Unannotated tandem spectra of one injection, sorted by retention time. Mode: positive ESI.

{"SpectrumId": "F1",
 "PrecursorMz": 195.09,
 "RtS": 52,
 "mz": [132.967, 135.011, 137.978, 149.063, 153.025, 153.959, 163.098, 167.098, 177.018, 177.990],
 "i": [20, 16, 100, 20, 45, 28, 20, 18, 82, 20]}

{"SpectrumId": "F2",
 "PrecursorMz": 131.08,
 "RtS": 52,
 "mz": [59.932, 84.957, 86.088, 87.073, 87.980, 88.963, 89.902, 100.943, 112.958, 113.954],
 "i": [5, 65, 9, 21, 13, 10, 91, 25, 100, 91]}

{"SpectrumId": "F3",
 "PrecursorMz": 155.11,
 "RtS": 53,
 "mz": [95.038, 98.940, 108.975, 110.911, 111.986, 112.980, 113.853, 126.948, 136.949, 138.023],
 "i": [14, 14, 79, 12, 13, 28, 100, 16, 97, 20]}

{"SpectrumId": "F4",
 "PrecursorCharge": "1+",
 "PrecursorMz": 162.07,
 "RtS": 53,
 "mz": [71.958, 115.930, 118.930, 119.889, 120.961, 125.955, 138.065, 144.022, 144.947],
 "i": [9, 7, 40, 100, 7, 8, 6, 19, 6]}

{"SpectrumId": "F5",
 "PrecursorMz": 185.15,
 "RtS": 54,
 "mz": [97.023, 110.997, 112.989, 121.057, 138.896, 140.898, 143.882, 149.095, 166.994, 168.045],
 "i": [5, 7, 5, 5, 11, 15, 28, 31, 100, 9]}

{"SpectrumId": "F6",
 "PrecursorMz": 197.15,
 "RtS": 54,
 "mz": [94.949, 137.087, 141.012, 151.071, 153.929, 154.955, 156.021, 161.030, 178.974, 180.046],
 "i": [9, 14, 22, 16, 9, 16, 8, 35, 100, 20]}

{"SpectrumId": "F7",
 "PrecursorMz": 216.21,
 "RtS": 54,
 "mz": [88.055, 146.120, 156.116, 159.903, 168.890, 170.067, 171.963, 174.977, 198.102, 199.034],
 "i": [12, 13, 13, 11, 11, 12, 21, 100, 40, 38]}

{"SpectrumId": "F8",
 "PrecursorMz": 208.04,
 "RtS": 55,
 "mz": [96.960, 149.187, 152.048, 162.071, 166.009, 166.835, 180.023, 189.995, 191.138, 208.038],
 "i": [9, 12, 9, 11, 25, 71, 42, 100, 26, 72]}

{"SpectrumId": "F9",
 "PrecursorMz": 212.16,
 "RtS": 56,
 "mz": [119.081, 129.884, 166.128, 167.202, 167.992, 170.027, 171.056, 179.911, 194.105, 195.069],
 "i": [8, 12, 31, 9, 9, 38, 49, 10, 100, 48]}

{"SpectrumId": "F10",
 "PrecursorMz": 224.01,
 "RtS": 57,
 "mz": [150.097, 163.062, 165.053, 178.086, 182.893, 196.091, 205.159, 206.011, 206.930, 208.020],
 "i": [16, 11, 16, 21, 100, 13, 24, 26, 23, 17]}

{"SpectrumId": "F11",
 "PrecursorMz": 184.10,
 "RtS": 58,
 "mz": [101.937, 113.895, 124.020, 140.139, 141.931, 142.865, 148.038, 155.997, 165.982, 167.103],
 "i": [21, 13, 17, 6, 100, 85, 6, 14, 61, 20]}

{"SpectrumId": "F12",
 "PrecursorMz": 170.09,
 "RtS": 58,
 "mz": [88.044, 98.057, 111.008, 124.028, 125.999, 127.899, 141.944, 143.056, 151.978, 152.944],
 "i": [15, 15, 25, 25, 17, 51, 15, 15, 100, 26]}

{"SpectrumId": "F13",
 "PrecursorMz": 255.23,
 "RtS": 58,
 "mz": [80.928, 123.074, 130.087, 135.100, 166.887, 195.172, 209.112, 212.011, 237.097, 238.218],
 "i": [13, 12, 14, 17, 13, 46, 13, 13, 100, 12]}

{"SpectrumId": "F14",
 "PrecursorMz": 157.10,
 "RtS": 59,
 "mz": [82.957, 96.912, 101.040, 110.931, 113.017, 120.934, 129.024, 138.968, 139.886],
 "i": [6, 12, 4, 8, 9, 12, 5, 100, 5]}

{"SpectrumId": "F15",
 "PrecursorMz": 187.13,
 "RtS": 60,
 "mz": [87.950, 124.876, 141.053, 142.943, 144.958, 145.838, 151.120, 154.827, 168.962, 170.098],
 "i": [10, 24, 15, 35, 7, 80, 17, 19, 100, 12]}

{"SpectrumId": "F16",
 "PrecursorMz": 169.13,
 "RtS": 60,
 "mz": [108.966, 110.982, 122.974, 126.020, 126.899, 133.041, 137.041, 141.066, 150.984, 151.937],
 "i": [21, 25, 30, 12, 26, 8, 11, 19, 100, 16]}

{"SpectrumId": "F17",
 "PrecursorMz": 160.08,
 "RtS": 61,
 "mz": [85.035, 98.978, 100.022, 114.102, 116.027, 118.880, 128.072, 131.893, 142.053, 143.151],
 "i": [13, 14, 22, 16, 17, 17, 11, 19, 100, 47]}

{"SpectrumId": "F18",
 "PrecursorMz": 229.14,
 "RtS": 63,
 "mz": [128.920, 146.900, 193.072, 200.978, 210.952, 212.058],
 "i": [20, 27, 8, 5, 100, 6]}

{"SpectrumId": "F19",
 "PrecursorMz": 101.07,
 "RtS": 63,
 "mz": [54.953, 57.889, 72.910, 73.897, 83.967, 92.044],
 "i": [26, 33, 63, 100, 67, 23]}

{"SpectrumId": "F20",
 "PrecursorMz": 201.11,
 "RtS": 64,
 "mz": [111.039, 114.121, 128.841, 154.955, 156.003, 158.980, 159.803, 165.062, 173.059, 183.007],
 "i": [21, 11, 80, 18, 7, 7, 62, 19, 11, 100]}

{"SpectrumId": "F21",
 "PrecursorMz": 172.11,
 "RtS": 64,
 "mz": [87.932, 88.943, 89.869, 115.986, 125.886, 129.965, 144.037, 150.971, 153.936, 154.930],
 "i": [13, 44, 41, 21, 51, 50, 21, 14, 100, 45]}

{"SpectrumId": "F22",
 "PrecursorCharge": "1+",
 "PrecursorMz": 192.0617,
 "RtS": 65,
 "mz": [118.945, 146.102, 149.822, 150.892, 155.957, 164.020, 171.182, 173.058, 173.979, 175.008],
 "i": [18, 8, 27, 100, 17, 35, 28, 8, 29, 8]}

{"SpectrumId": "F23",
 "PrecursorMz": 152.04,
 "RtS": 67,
 "mz": [109.908, 110.861, 128.826],
 "i": [16, 100, 5]}

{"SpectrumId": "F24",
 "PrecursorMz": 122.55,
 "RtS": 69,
 "mz": [80.893, 93.906, 96.081, 100.962, 105.066, 105.946, 110.982, 113.145],
 "i": [10, 7, 7, 10, 9, 9, 100, 7]}

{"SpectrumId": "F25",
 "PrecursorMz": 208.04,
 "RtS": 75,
 "mz": [150.130, 152.142, 163.975, 166.102, 180.088, 181.223, 185.001, 187.043, 190.130, 191.046],
 "i": [44, 25, 43, 36, 34, 20, 29, 27, 100, 17]}

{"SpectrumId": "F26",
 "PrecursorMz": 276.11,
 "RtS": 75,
 "mz": [90.949, 206.914, 207.861, 228.806, 229.843, 234.814, 257.994],
 "i": [6, 8, 18, 4, 9, 100, 14]}

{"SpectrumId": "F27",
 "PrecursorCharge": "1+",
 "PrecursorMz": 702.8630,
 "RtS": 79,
 "mz": [362.755, 430.768, 498.670, 566.688, 634.584],
 "i": [4, 43, 12, 100, 37]}

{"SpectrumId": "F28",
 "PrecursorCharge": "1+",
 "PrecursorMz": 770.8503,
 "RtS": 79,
 "mz": [430.784, 498.651, 566.722, 634.542, 702.574],
 "i": [12, 28, 25, 100, 76]}

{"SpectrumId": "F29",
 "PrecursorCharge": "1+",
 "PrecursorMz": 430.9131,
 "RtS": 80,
 "mz": [226.865, 294.790, 362.758],
 "i": [15, 13, 100]}

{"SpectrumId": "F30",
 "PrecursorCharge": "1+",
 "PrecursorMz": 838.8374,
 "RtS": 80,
 "mz": [430.720, 566.733, 634.601, 702.625, 770.550],
 "i": [9, 28, 19, 100, 35]}

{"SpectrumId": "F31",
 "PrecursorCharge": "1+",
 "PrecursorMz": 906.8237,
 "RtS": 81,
 "mz": [430.768, 498.650, 566.764, 634.626, 702.591, 770.575, 838.509, 872.671],
 "i": [7, 9, 13, 37, 47, 100, 42, 5]}

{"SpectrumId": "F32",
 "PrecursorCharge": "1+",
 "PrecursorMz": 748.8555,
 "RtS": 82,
 "mz": [430.835, 476.709, 544.724, 612.076, 612.598, 680.616],
 "i": [5, 13, 15, 4, 100, 50]}

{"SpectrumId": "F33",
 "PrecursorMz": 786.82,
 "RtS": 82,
 "mz": [446.730, 498.807, 514.594, 566.718, 582.613, 634.519, 650.539, 702.594, 718.601],
 "i": [10, 5, 44, 7, 29, 9, 100, 15, 65]}

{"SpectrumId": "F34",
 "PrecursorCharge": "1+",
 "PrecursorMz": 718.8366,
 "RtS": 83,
 "mz": [430.852, 446.695, 582.634, 634.628, 650.600],
 "i": [4, 38, 100, 5, 37]}

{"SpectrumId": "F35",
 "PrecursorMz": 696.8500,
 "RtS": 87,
 "mz": [424.748, 492.755, 560.599, 628.577, 638.157, 650.435, 651.112, 678.288, 679.344],
 "i": [27, 21, 100, 61, 5, 5, 5, 8, 8]}

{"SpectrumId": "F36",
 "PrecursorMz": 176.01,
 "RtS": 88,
 "mz": [107.896, 129.947, 132.063, 140.038, 145.957, 148.047, 154.922, 157.946, 158.868],
 "i": [6, 13, 19, 7, 6, 9, 5, 100, 13]}

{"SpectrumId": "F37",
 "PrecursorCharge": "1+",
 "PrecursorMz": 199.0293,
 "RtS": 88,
 "mz": [80.913, 82.888, 97.079, 106.971, 111.038, 120.943, 157.941, 163.002, 180.928, 182.160],
 "i": [8, 12, 11, 6, 6, 6, 100, 9, 26, 6]}

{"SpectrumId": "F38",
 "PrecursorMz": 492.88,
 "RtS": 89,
 "mz": [288.860, 356.852, 424.804, 434.487, 446.737, 469.520, 474.441, 475.148, 480.971, 483.162],
 "i": [10, 27, 100, 5, 14, 7, 9, 22, 6, 5]}

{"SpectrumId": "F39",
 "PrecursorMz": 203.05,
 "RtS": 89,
 "mz": [143.021, 157.076, 160.996, 162.151, 173.056, 175.207, 183.029, 184.981, 186.112, 194.106],
 "i": [19, 15, 15, 15, 13, 14, 12, 100, 22, 35]}

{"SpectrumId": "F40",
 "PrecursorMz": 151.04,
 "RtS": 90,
 "mz": [109.880, 127.882, 132.008, 133.006, 139.169],
 "i": [100, 5, 28, 6, 12]}

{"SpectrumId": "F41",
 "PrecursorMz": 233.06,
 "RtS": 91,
 "mz": [142.972, 173.060, 187.090, 189.105, 203.028, 210.010, 211.956, 214.986, 224.124, 224.744],
 "i": [64, 19, 21, 14, 25, 14, 10, 100, 20, 15]}

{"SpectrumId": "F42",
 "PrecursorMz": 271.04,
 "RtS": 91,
 "mz": [224.943, 253.077, 261.828],
 "i": [100, 21, 12]}

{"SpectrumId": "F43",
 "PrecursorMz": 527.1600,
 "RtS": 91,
 "mz": [347.165, 365.135, 407.123, 437.060, 437.932, 467.074, 480.902, 508.220, 509.263, 510.270],
 "i": [69, 100, 21, 39, 10, 61, 14, 14, 78, 11]}

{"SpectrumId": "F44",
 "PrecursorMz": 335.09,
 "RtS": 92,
 "mz": [172.978, 185.012, 202.978, 244.947, 275.053, 289.126, 299.089, 316.193, 317.083, 326.324],
 "i": [22, 8, 48, 42, 30, 8, 5, 7, 100, 20]}

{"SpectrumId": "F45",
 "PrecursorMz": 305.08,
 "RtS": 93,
 "mz": [142.993, 172.906, 184.928, 214.920, 244.956, 259.128, 260.968, 263.950, 286.117, 286.977],
 "i": [8, 11, 7, 10, 19, 6, 8, 10, 11, 100]}

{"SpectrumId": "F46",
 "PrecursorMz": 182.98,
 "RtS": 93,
 "mz": [104.996, 123.013, 137.111, 140.182, 141.066, 147.032, 154.945, 156.205, 165.053, 174.085],
 "i": [25, 7, 9, 7, 14, 6, 9, 8, 100, 17]}

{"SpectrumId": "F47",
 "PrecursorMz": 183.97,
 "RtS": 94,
 "mz": [102.091, 112.017, 123.975, 128.033, 140.038, 141.934, 142.858, 156.109, 165.073, 166.029],
 "i": [10, 6, 14, 7, 6, 51, 100, 11, 17, 48]}

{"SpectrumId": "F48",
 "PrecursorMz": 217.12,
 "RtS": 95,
 "mz": [127.056, 155.056, 171.137, 173.062, 175.912, 180.809, 188.999, 190.182, 199.052, 217.121],
 "i": [18, 52, 22, 35, 31, 19, 57, 18, 100, 41]}

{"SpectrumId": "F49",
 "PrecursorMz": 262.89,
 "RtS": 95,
 "mz": [142.906, 164.831, 217.100, 219.035, 220.045, 227.216, 244.030, 245.013, 254.094],
 "i": [6, 100, 7, 5, 5, 4, 39, 55, 5]}

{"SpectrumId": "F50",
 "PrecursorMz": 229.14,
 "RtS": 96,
 "mz": [124.059, 128.935, 146.853, 193.142, 211.003, 211.896],
 "i": [4, 27, 33, 10, 100, 5]}

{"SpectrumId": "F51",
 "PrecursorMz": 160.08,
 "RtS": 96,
 "mz": [69.896, 97.973, 99.970, 114.141, 118.893, 128.036, 131.981, 141.924, 143.085, 151.032],
 "i": [9, 9, 20, 28, 14, 21, 7, 100, 12, 8]}

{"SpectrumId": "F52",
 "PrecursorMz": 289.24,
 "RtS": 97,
 "mz": [144.879, 190.030, 229.071, 230.106, 243.194, 244.061, 247.106, 257.059, 271.103, 272.042],
 "i": [12, 8, 9, 10, 24, 9, 12, 19, 100, 32]}

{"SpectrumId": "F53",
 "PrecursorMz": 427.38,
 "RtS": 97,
 "mz": [128.918, 269.002, 287.100, 345.159, 387.730, 405.126, 409.129, 410.040, 418.111, 418.743],
 "i": [45, 100, 33, 37, 15, 22, 83, 31, 30, 36]}

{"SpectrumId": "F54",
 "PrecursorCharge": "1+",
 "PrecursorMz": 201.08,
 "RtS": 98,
 "mz": [110.937, 128.850, 155.075, 157.015, 159.885, 164.986, 169.035, 173.131, 182.919, 201.077],
 "i": [10, 65, 8, 8, 9, 11, 8, 8, 100, 8]}

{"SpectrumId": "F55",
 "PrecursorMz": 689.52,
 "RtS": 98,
 "mz": [392.985, 462.325, 509.224, 527.284, 598.973, 636.934, 643.985, 653.361, 671.215, 680.345],
 "i": [10, 11, 10, 19, 35, 9, 12, 18, 100, 11]}

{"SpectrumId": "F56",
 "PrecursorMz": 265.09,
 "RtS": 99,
 "mz": [127.046, 138.892, 194.150, 201.143, 217.044, 219.126, 228.935, 247.029, 256.122, 257.205],
 "i": [17, 14, 18, 9, 13, 19, 24, 100, 22, 9]}

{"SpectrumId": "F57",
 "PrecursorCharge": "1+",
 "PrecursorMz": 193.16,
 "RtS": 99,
 "mz": [157.111, 174.059, 175.094],
 "i": [14, 21, 100]}

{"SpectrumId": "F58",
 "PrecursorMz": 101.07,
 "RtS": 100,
 "mz": [57.935, 58.890, 71.015, 73.021, 74.030, 82.947, 83.956],
 "i": [6, 31, 5, 10, 8, 100, 15]}

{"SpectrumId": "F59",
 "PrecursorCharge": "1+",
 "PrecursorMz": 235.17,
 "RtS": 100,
 "mz": [122.975, 133.901, 174.993, 179.066, 192.105, 193.800, 199.071, 207.084, 217.046],
 "i": [4, 5, 5, 81, 7, 11, 100, 5, 57]}

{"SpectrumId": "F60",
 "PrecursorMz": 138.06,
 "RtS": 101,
 "mz": [95.111, 95.873, 97.071, 104.011, 106.057, 108.965, 110.010, 111.052, 119.860, 138.059],
 "i": [10, 39, 27, 5, 5, 6, 67, 30, 100, 75]}

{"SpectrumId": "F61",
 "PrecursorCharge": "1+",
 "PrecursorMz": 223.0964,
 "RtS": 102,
 "mz": [145.052, 148.895, 163.135, 176.976, 178.893, 187.027, 195.165, 204.131, 204.962, 207.130],
 "i": [12, 12, 25, 100, 11, 11, 26, 9, 85, 26]}

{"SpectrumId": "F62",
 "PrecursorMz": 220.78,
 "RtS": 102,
 "mz": [175.158, 177.067, 178.025, 179.107, 180.009, 192.105, 193.159, 201.958, 203.031, 203.978],
 "i": [17, 14, 25, 23, 13, 14, 13, 97, 100, 13]}

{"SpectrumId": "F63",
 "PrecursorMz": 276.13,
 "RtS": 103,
 "mz": [216.186, 217.185, 219.101, 232.182, 234.097, 239.962, 248.299, 258.057, 259.145, 266.975],
 "i": [7, 9, 7, 8, 13, 16, 9, 100, 13, 7]}

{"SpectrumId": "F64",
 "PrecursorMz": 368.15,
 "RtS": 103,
 "mz": [203.933, 296.078, 324.077, 332.011, 349.163, 350.044, 351.041, 358.986],
 "i": [20, 5, 7, 38, 8, 100, 14, 6]}

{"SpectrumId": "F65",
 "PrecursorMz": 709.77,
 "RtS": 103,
 "mz": [478.052, 493.145, 527.827, 620.019, 628.824, 655.828, 665.730, 673.331, 691.120, 692.268],
 "i": [31, 23, 21, 29, 28, 38, 29, 24, 66, 100]}

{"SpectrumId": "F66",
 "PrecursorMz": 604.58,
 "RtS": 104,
 "mz": [450.267, 524.244, 525.253, 531.250, 543.260, 560.086, 586.099, 587.328, 595.169, 596.684],
 "i": [14, 22, 14, 21, 33, 23, 100, 44, 34, 18]}

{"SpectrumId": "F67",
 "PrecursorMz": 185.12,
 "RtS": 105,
 "mz": [59.914, 125.063, 139.069, 141.009, 143.840, 149.012, 157.002, 167.042, 168.105],
 "i": [14, 8, 12, 6, 11, 26, 5, 100, 10]}

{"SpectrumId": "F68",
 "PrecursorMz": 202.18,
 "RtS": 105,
 "mz": [61.949, 83.954, 101.973, 125.903, 129.890, 146.060, 160.991, 169.974, 184.064, 185.114],
 "i": [8, 7, 100, 11, 19, 9, 8, 7, 40, 8]}

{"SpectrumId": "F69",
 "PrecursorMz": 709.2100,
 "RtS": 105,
 "mz": [519.306, 525.039, 598.703, 617.013, 634.201, 661.469, 666.189, 673.002, 691.071, 692.559],
 "i": [46, 26, 32, 21, 22, 56, 28, 55, 100, 26]}

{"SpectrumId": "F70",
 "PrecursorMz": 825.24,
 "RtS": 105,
 "mz": [473.223, 488.590, 670.780, 692.198, 695.595, 738.141, 763.254, 789.339, 795.469, 807.202],
 "i": [52, 39, 28, 28, 57, 78, 100, 38, 34, 91]}

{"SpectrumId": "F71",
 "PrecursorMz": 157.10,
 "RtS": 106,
 "mz": [96.945, 110.967, 115.973, 121.038, 128.940, 138.955, 140.083],
 "i": [12, 9, 8, 7, 8, 100, 5]}

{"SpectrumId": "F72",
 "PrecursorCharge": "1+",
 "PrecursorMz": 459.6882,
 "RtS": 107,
 "mz": [276.047, 343.866, 398.123, 400.151, 415.146, 416.017, 423.166, 423.934, 441.041, 442.128],
 "i": [11, 13, 13, 18, 16, 16, 12, 11, 100, 99]}

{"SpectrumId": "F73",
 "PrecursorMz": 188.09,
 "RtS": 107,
 "mz": [83.970, 126.025, 128.059, 141.982, 144.140, 156.007, 159.931, 170.057, 170.810, 179.120],
 "i": [6, 17, 20, 12, 11, 5, 10, 100, 10, 8]}

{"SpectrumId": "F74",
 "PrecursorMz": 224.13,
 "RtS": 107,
 "mz": [92.982, 121.009, 164.104, 164.969, 177.953, 179.071, 180.012, 196.204, 206.098, 206.997],
 "i": [7, 8, 9, 100, 9, 6, 9, 5, 34, 14]}

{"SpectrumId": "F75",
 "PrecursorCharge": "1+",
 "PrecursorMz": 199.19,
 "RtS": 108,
 "mz": [59.953, 82.982, 94.949, 97.030, 111.000, 138.990, 156.166, 157.945, 163.114, 181.054],
 "i": [19, 8, 7, 11, 11, 8, 6, 41, 31, 100]}

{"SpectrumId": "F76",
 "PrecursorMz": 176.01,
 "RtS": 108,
 "mz": [84.869, 87.904, 117.015, 132.045, 134.124, 140.072, 144.028, 147.991, 157.064, 157.968],
 "i": [15, 25, 22, 17, 17, 13, 21, 30, 43, 100]}

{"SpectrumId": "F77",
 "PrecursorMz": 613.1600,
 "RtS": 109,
 "mz": [280.105, 355.174, 484.039, 534.587, 550.950, 569.255, 594.233, 595.215, 595.997, 603.786],
 "i": [9, 41, 100, 12, 16, 10, 24, 71, 17, 10]}

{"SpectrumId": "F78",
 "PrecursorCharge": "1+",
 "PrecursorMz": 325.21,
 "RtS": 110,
 "mz": [268.010, 269.123, 307.080, 308.106],
 "i": [26, 100, 30, 7]}

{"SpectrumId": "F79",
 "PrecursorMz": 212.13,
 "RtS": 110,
 "mz": [149.950, 152.098, 166.078, 168.011, 170.092, 176.212, 180.149, 184.114, 194.102, 195.094],
 "i": [8, 8, 19, 11, 9, 8, 9, 16, 100, 14]}

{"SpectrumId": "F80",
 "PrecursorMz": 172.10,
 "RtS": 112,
 "mz": [88.943, 90.052, 96.033, 112.144, 112.863, 114.029, 126.001, 129.972, 130.925, 154.040],
 "i": [43, 15, 14, 13, 60, 12, 12, 28, 33, 100]}

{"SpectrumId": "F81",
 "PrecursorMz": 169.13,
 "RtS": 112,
 "mz": [94.943, 108.956, 109.984, 111.070, 123.057, 123.990, 127.144, 141.094, 150.924, 151.909],
 "i": [6, 12, 6, 10, 15, 6, 12, 13, 100, 10]}

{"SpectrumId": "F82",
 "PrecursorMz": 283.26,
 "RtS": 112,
 "mz": [121.126, 163.099, 224.043, 225.127, 236.992, 238.168, 247.056, 248.007, 265.162, 266.049],
 "i": [7, 7, 7, 7, 10, 6, 29, 7, 100, 20]}

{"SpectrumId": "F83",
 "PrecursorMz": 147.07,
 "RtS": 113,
 "mz": [72.956, 76.936, 99.063, 103.028, 105.004, 105.886, 115.042, 119.051, 128.905],
 "i": [5, 5, 14, 5, 13, 28, 10, 24, 100]}

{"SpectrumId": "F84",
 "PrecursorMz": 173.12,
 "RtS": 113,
 "mz": [113.002, 114.032, 131.920, 140.991, 144.898, 149.941, 154.951, 156.165],
 "i": [6, 5, 100, 8, 6, 4, 86, 8]}

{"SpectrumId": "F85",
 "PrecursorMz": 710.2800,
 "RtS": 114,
 "mz": [327.010, 365.321, 466.745, 631.763, 649.153, 673.857, 678.251, 687.576, 692.033, 700.645],
 "i": [15, 12, 29, 17, 19, 23, 21, 14, 100, 24]}

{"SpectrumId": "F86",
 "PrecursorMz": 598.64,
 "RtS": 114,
 "mz": [359.988, 493.194, 508.099, 518.540, 524.949, 549.431, 567.578, 578.591, 580.049, 581.200],
 "i": [20, 15, 23, 13, 20, 13, 16, 11, 100, 85]}

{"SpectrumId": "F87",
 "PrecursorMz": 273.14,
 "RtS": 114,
 "mz": [166.025, 194.082, 212.161, 213.089, 227.096, 228.067, 237.147, 245.192, 255.103, 255.880],
 "i": [7, 8, 9, 16, 41, 9, 10, 9, 100, 8]}

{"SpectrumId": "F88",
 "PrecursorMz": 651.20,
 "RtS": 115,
 "mz": [266.288, 401.473, 554.502, 562.578, 597.106, 607.340, 626.092, 633.147, 634.211, 642.062],
 "i": [20, 19, 16, 19, 15, 35, 43, 100, 36, 71]}

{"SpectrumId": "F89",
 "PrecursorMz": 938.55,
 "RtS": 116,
 "mz": [482.794, 519.235, 594.092, 706.537, 748.541, 761.452, 764.250, 848.389, 878.197, 908.580],
 "i": [35, 51, 68, 40, 42, 45, 57, 79, 33, 100]}

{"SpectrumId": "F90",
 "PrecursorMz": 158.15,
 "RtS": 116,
 "mz": [87.958, 98.043, 99.973, 101.973, 106.924, 113.957, 115.890, 116.866, 139.995, 140.850],
 "i": [9, 6, 5, 47, 27, 6, 13, 100, 43, 11]}

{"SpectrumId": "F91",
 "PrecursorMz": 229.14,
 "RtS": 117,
 "mz": [123.894, 128.954, 142.067, 146.900, 168.962, 183.179, 193.110, 210.984],
 "i": [4, 22, 5, 25, 4, 6, 14, 100]}

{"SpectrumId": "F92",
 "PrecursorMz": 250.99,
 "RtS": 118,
 "mz": [190.985, 204.914, 207.021, 208.096, 209.082, 209.867, 215.005, 222.995, 232.089, 233.083],
 "i": [8, 7, 9, 10, 9, 100, 10, 8, 41, 53]}

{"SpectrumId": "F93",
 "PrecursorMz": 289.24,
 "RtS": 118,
 "mz": [145.102, 198.989, 217.229, 227.282, 229.160, 243.153, 245.224, 253.129, 271.072, 272.065],
 "i": [8, 9, 11, 9, 8, 8, 9, 7, 100, 23]}

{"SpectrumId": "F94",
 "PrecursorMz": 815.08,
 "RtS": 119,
 "mz": [401.450, 463.072, 606.904, 687.128, 717.430, 720.757, 770.829, 779.233, 797.211, 805.678],
 "i": [52, 89, 66, 58, 56, 97, 82, 84, 73, 100]}

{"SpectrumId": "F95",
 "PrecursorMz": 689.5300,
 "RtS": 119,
 "mz": [296.184, 509.155, 561.426, 599.299, 616.733, 645.072, 649.197, 671.173, 671.943, 672.517],
 "i": [10, 10, 9, 13, 11, 12, 13, 100, 14, 16]}

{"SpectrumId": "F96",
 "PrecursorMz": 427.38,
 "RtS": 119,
 "mz": [269.215, 347.059, 364.241, 383.419, 391.186, 392.192, 409.160, 410.202, 410.980, 417.973],
 "i": [24, 10, 15, 13, 20, 14, 100, 55, 17, 12]}

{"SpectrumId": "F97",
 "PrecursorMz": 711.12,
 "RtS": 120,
 "mz": [494.314, 539.311, 542.203, 613.219, 657.314, 675.276, 692.162, 692.746, 693.378, 694.414],
 "i": [9, 8, 11, 100, 13, 20, 8, 20, 43, 9]}

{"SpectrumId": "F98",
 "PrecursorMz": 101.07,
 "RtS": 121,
 "mz": [71.996, 73.999, 82.898],
 "i": [10, 14, 100]}

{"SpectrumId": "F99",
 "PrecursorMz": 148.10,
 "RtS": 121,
 "mz": [68.046, 83.997, 88.919, 101.969, 106.966, 112.044, 120.111, 121.126, 131.049, 139.150],
 "i": [13, 29, 26, 100, 13, 60, 57, 42, 67, 58]}

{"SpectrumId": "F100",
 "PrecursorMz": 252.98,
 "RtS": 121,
 "mz": [191.074, 197.122, 206.000, 207.008, 208.164, 224.022, 225.028, 234.141, 235.105, 235.910],
 "i": [12, 48, 26, 24, 18, 15, 22, 63, 100, 38]}

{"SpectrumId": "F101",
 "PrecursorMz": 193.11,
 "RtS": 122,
 "mz": [117.025, 136.961, 147.037, 150.939, 156.960, 165.099, 169.964, 174.070, 174.985, 184.164],
 "i": [10, 7, 12, 8, 7, 10, 28, 23, 100, 13]}

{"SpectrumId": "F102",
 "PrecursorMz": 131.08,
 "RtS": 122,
 "mz": [69.936, 84.875, 86.063, 86.908, 87.912, 88.867, 89.896, 101.038, 112.910, 113.850],
 "i": [9, 95, 18, 24, 10, 11, 79, 35, 100, 88]}

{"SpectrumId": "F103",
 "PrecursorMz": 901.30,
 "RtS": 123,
 "mz": [440.317, 541.168, 646.114, 784.979, 790.983, 847.376, 870.293, 872.819, 882.781, 883.330],
 "i": [58, 96, 57, 59, 100, 70, 70, 54, 64, 65]}

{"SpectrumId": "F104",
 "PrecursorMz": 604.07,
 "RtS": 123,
 "mz": [491.459, 513.108, 517.123, 542.252, 559.178, 560.243, 568.366, 584.991, 586.136, 587.130],
 "i": [21, 14, 32, 20, 23, 26, 13, 80, 100, 22]}

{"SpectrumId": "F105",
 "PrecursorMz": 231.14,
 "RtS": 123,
 "mz": [125.040, 171.155, 175.107, 185.102, 189.091, 195.175, 213.029, 213.931, 222.172, 222.783],
 "i": [13, 11, 11, 18, 15, 24, 100, 15, 10, 10]}

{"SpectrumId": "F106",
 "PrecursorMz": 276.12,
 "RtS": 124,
 "mz": [195.902, 217.088, 230.020, 234.851, 240.062, 240.920, 257.265, 258.176, 259.079, 267.116],
 "i": [23, 13, 24, 21, 21, 12, 9, 100, 9, 16]}

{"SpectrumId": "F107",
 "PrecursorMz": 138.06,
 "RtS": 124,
 "mz": [69.899, 72.028, 82.107, 94.913, 95.900, 98.002, 109.947, 110.951, 119.935, 129.128],
 "i": [8, 10, 17, 13, 61, 11, 53, 56, 100, 13]}

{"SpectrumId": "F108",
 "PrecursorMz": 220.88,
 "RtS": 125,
 "mz": [174.215, 175.074, 175.984, 176.982, 179.064, 192.103, 193.087, 202.094, 203.012, 210.166],
 "i": [18, 51, 17, 18, 24, 22, 17, 66, 100, 14]}

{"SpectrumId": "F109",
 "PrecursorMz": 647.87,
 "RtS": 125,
 "mz": [497.254, 556.852, 571.225, 603.099, 604.274, 611.157, 629.086, 630.186, 631.253, 639.076],
 "i": [28, 19, 20, 55, 29, 32, 86, 100, 41, 27]}

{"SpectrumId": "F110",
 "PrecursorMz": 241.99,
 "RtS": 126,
 "mz": [181.059, 182.221, 183.036, 195.201, 196.062, 205.200, 213.130, 223.067, 224.084, 224.985],
 "i": [10, 19, 14, 9, 15, 14, 9, 49, 100, 17]}

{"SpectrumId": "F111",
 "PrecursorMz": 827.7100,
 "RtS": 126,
 "mz": [664.855, 713.793, 715.483, 740.089, 771.254, 783.106, 792.306, 809.159, 810.345, 818.132],
 "i": [17, 17, 42, 22, 15, 39, 17, 100, 20, 25]}

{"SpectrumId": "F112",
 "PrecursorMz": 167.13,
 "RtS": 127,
 "mz": [84.995, 110.961, 121.044, 125.006, 125.891, 139.008, 139.959, 148.987, 150.012],
 "i": [5, 100, 5, 27, 69, 8, 21, 37, 24]}

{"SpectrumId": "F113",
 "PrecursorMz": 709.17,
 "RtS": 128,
 "mz": [419.100, 578.363, 596.975, 629.468, 663.166, 665.052, 673.381, 674.021, 691.157, 692.058],
 "i": [13, 12, 18, 14, 13, 12, 12, 11, 100, 14]}

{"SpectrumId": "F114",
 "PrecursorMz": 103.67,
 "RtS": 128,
 "mz": [58.044, 60.958, 70.002, 70.908, 71.912, 72.954, 83.058, 85.012, 85.886, 87.924],
 "i": [23, 6, 8, 4, 7, 9, 8, 87, 100, 5]}

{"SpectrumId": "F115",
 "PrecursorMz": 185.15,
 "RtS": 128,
 "mz": [107.007, 125.941, 139.017, 141.022, 143.059, 143.903, 149.016, 167.002, 168.120, 176.059],
 "i": [4, 6, 12, 6, 5, 10, 30, 100, 10, 6]}

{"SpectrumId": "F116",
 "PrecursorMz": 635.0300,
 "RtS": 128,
 "mz": [549.277, 573.282, 575.286, 578.527, 588.855, 597.759, 608.456, 616.100, 617.145, 618.114],
 "i": [17, 18, 16, 23, 31, 15, 17, 100, 64, 29]}

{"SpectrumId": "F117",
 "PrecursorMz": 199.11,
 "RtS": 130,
 "mz": [96.995, 109.976, 139.031, 157.926, 163.068, 180.956],
 "i": [4, 13, 100, 7, 4, 12]}

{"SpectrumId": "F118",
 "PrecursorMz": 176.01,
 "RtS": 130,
 "mz": [97.975, 98.992, 114.996, 115.943, 117.111, 129.975, 144.021, 157.060, 158.013, 159.058],
 "i": [8, 6, 6, 5, 7, 6, 5, 100, 72, 9]}

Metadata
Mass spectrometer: 7T LTQ FT Ultra, Thermo Fisher Scientific
Run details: run type: pooled QC; method: reverse phase LC, positive ESI, FT-ICR
Title: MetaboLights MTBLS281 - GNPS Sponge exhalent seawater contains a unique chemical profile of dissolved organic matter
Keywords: Coral reef sea water
